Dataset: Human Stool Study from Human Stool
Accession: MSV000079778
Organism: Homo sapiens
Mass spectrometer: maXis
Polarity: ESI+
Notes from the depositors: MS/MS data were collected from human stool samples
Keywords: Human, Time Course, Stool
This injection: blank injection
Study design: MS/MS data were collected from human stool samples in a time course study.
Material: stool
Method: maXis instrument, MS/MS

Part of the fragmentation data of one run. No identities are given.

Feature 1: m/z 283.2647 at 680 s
Mass | height
---: | ---:
109.098 | 999
115.055 | 542
115.970 | 663
143.091 | 642
159.082 | 678
163.147 | 614
173.132 | 849
190.867 | 663
199.112 | 842
201.125 | 621
213.126 | 792
215.888 | 706
218.870 | 671
220.866 | 863

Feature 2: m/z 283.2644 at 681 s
Mass | height
---: | ---:
115.963 | 700
133.102 | 597
135.114 | 694
159.078 | 603
171.073 | 597
183.118 | 805
192.868 | 631
201.129 | 867
210.883 | 597
211.140 | 763
230.890 | 999
236.888 | 555
241.157 | 659
267.162 | 742

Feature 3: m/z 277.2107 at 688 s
Mass | height
---: | ---:
91.055 | 96
121.030 | 164
123.117 | 89
149.023 | 999
150.025 | 151
167.036 | 86
172.070 | 113
178.858 | 105
186.985 | 109
192.913 | 100
211.956 | 85
221.835 | 103
246.121 | 88
275.224 | 89

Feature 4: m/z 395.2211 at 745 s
Mass | height
---: | ---:
116.973 | 341
156.979 | 300
157.014 | 270
158.995 | 361
167.036 | 258
170.994 | 657
173.010 | 628
174.990 | 999
184.986 | 333
185.011 | 334
189.005 | 561
191.001 | 318
199.000 | 269
203.022 | 288

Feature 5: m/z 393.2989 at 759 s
Mass | height
---: | ---:
116.981 | 382
149.021 | 999
156.981 | 337
158.994 | 598
167.033 | 327
170.996 | 500
173.011 | 368
174.990 | 571
184.984 | 290
185.011 | 551
189.003 | 812
199.002 | 308
313.166 | 284
331.181 | 364

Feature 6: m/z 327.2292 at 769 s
Mass | height
---: | ---:
115.963 | 162
116.974 | 128
126.964 | 132
194.874 | 151
210.883 | 126
215.893 | 123
217.878 | 122
228.893 | 132
233.900 | 186
243.886 | 163
261.894 | 151
269.918 | 146
325.216 | 126
327.231 | 999

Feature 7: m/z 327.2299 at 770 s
Mass | height
---: | ---:
124.092 | 121
194.868 | 125
210.882 | 149
215.888 | 154
217.888 | 135
233.902 | 196
238.885 | 126
240.868 | 126
245.883 | 135
246.886 | 155
256.262 | 125
258.887 | 127
261.891 | 154
327.228 | 999

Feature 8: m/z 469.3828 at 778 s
Mass | height
---: | ---:
113.070 | 89
171.008 | 95
189.007 | 99
195.078 | 109
199.024 | 111
227.175 | 85
230.251 | 102
233.897 | 88
284.957 | 85
311.006 | 89
314.282 | 89
327.247 | 92
372.168 | 85
469.387 | 999

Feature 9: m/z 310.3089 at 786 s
Mass | height
---: | ---:
104.004 | 99
132.967 | 109
133.980 | 119
137.139 | 99
138.050 | 115
142.982 | 117
168.058 | 125
169.013 | 99
169.872 | 99
184.784 | 101
213.167 | 123
254.127 | 106
266.172 | 110
310.308 | 999

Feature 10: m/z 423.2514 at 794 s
Mass | height
---: | ---:
143.001 | 286
158.995 | 940
167.036 | 531
170.996 | 799
173.011 | 975
174.990 | 999
181.051 | 343
184.985 | 387
185.008 | 623
189.006 | 706
195.068 | 341
199.001 | 342
199.027 | 327
359.210 | 372

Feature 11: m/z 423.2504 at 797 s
Mass | height
---: | ---:
158.994 | 795
167.035 | 515
170.994 | 530
172.989 | 382
173.012 | 520
174.989 | 999
177.000 | 401
184.985 | 552
185.012 | 462
189.004 | 851
199.024 | 360
213.043 | 358
215.043 | 447
341.197 | 379

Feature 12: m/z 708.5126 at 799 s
Mass | height
---: | ---:
439.204 | 255
452.251 | 149
495.262 | 470
496.263 | 159
551.330 | 586
552.328 | 300
598.984 | 135
607.387 | 999
608.394 | 200
663.455 | 376
664.451 | 286
704.782 | 186
706.481 | 168
706.527 | 221

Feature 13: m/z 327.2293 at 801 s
Mass | height
---: | ---:
109.102 | 175
111.117 | 134
215.890 | 145
222.868 | 136
230.869 | 155
233.898 | 169
235.895 | 155
238.880 | 136
243.877 | 128
251.909 | 164
256.258 | 153
285.274 | 140
325.213 | 131
327.229 | 999

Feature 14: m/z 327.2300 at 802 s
Mass | height
---: | ---:
62.007 | 79
115.959 | 139
150.029 | 102
210.886 | 90
212.887 | 74
215.891 | 152
230.862 | 114
233.902 | 113
234.862 | 90
245.883 | 91
256.262 | 102
284.295 | 112
325.143 | 83
327.230 | 999

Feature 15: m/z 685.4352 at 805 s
Mass | height
---: | ---:
158.963 | 116
163.143 | 149
190.906 | 210
220.080 | 121
303.144 | 154
315.385 | 100
350.285 | 103
352.786 | 102
358.973 | 100
384.147 | 116
413.273 | 105
621.477 | 103
638.344 | 118
685.437 | 999

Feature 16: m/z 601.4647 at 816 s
Mass | height
---: | ---:
142.963 | 74
162.910 | 84
184.887 | 85
190.904 | 83
230.039 | 71
251.239 | 67
261.118 | 71
312.202 | 73
456.934 | 80
520.667 | 79
534.189 | 111
536.820 | 73
599.419 | 123
601.465 | 999

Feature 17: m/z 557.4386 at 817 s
Mass | height
---: | ---:
101.073 | 43
132.042 | 42
167.077 | 45
170.097 | 37
175.014 | 44
241.116 | 41
268.828 | 39
317.192 | 44
329.238 | 69
378.174 | 40
382.100 | 45
511.411 | 45
555.386 | 44
557.438 | 999

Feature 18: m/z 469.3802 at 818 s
Mass | height
---: | ---:
114.068 | 69
170.995 | 97
184.893 | 77
217.050 | 66
301.141 | 68
304.100 | 66
340.184 | 69
343.230 | 76
411.430 | 71
451.330 | 82
466.248 | 66
466.531 | 94
467.536 | 102
469.387 | 999

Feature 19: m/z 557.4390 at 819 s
Mass | height
---: | ---:
124.970 | 53
130.097 | 61
158.964 | 55
162.910 | 48
165.118 | 53
193.101 | 62
206.113 | 54
272.852 | 48
395.141 | 54
483.252 | 51
516.770 | 51
555.330 | 56
555.382 | 68
557.439 | 999

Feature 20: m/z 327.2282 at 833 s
Mass | height
---: | ---:
117.958 | 143
174.087 | 88
176.896 | 86
215.888 | 93
228.896 | 123
230.865 | 181
233.897 | 138
237.969 | 95
238.878 | 136
247.029 | 88
261.894 | 141
325.214 | 168
325.325 | 92
327.230 | 999

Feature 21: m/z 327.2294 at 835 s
Mass | height
---: | ---:
115.997 | 118
138.069 | 116
177.164 | 175
192.872 | 151
205.893 | 126
212.875 | 156
220.869 | 142
228.892 | 307
230.869 | 170
233.896 | 301
238.882 | 142
245.893 | 127
261.896 | 288
327.228 | 999

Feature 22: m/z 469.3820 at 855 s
Mass | height
---: | ---:
105.067 | 133
124.120 | 127
185.125 | 113
189.026 | 117
214.050 | 164
217.050 | 131
303.134 | 115
304.128 | 129
321.315 | 129
339.206 | 117
341.101 | 154
466.539 | 119
467.541 | 142
469.385 | 999

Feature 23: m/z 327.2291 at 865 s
Mass | height
---: | ---:
158.963 | 150
193.874 | 147
199.896 | 171
202.869 | 141
215.889 | 205
228.897 | 202
232.862 | 141
233.901 | 190
233.926 | 160
238.879 | 138
240.877 | 147
243.880 | 193
325.214 | 246
327.229 | 999

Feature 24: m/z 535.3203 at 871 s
Mass | height
---: | ---:
123.117 | 136
128.062 | 142
131.003 | 153
168.063 | 149
221.193 | 138
241.212 | 146
272.809 | 129
308.813 | 146
318.786 | 222
355.299 | 131
381.803 | 129
408.789 | 138
426.813 | 142
535.324 | 999

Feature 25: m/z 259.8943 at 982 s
Mass | height
---: | ---:
117.959 | 239
137.092 | 175
137.965 | 201
190.873 | 679
194.865 | 186
200.867 | 287
208.884 | 999
209.885 | 181
210.883 | 164
213.887 | 225
218.871 | 201
226.894 | 352
231.902 | 200
236.880 | 194

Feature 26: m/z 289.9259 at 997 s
Mass | height
---: | ---:
100.931 | 178
115.960 | 999
116.968 | 188
156.866 | 215
157.899 | 228
162.879 | 168
172.859 | 178
174.900 | 274
190.872 | 448
204.885 | 166
208.879 | 259
219.896 | 171
226.896 | 579
264.875 | 170

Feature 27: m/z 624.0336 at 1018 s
Mass | height
---: | ---:
331.952 | 42
351.962 | 22
393.969 | 29
413.975 | 26
455.985 | 26
475.996 | 31
477.986 | 62
540.005 | 145
541.006 | 24
558.016 | 41
622.029 | 999
624.026 | 40

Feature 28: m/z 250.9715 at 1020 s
Mass | height
---: | ---:
109.972 | 111
114.963 | 113
115.055 | 124
115.960 | 999
116.958 | 224
117.966 | 206
133.968 | 657
170.923 | 116
170.959 | 119
174.898 | 154
180.916 | 137
184.927 | 126
185.872 | 211
231.897 | 123
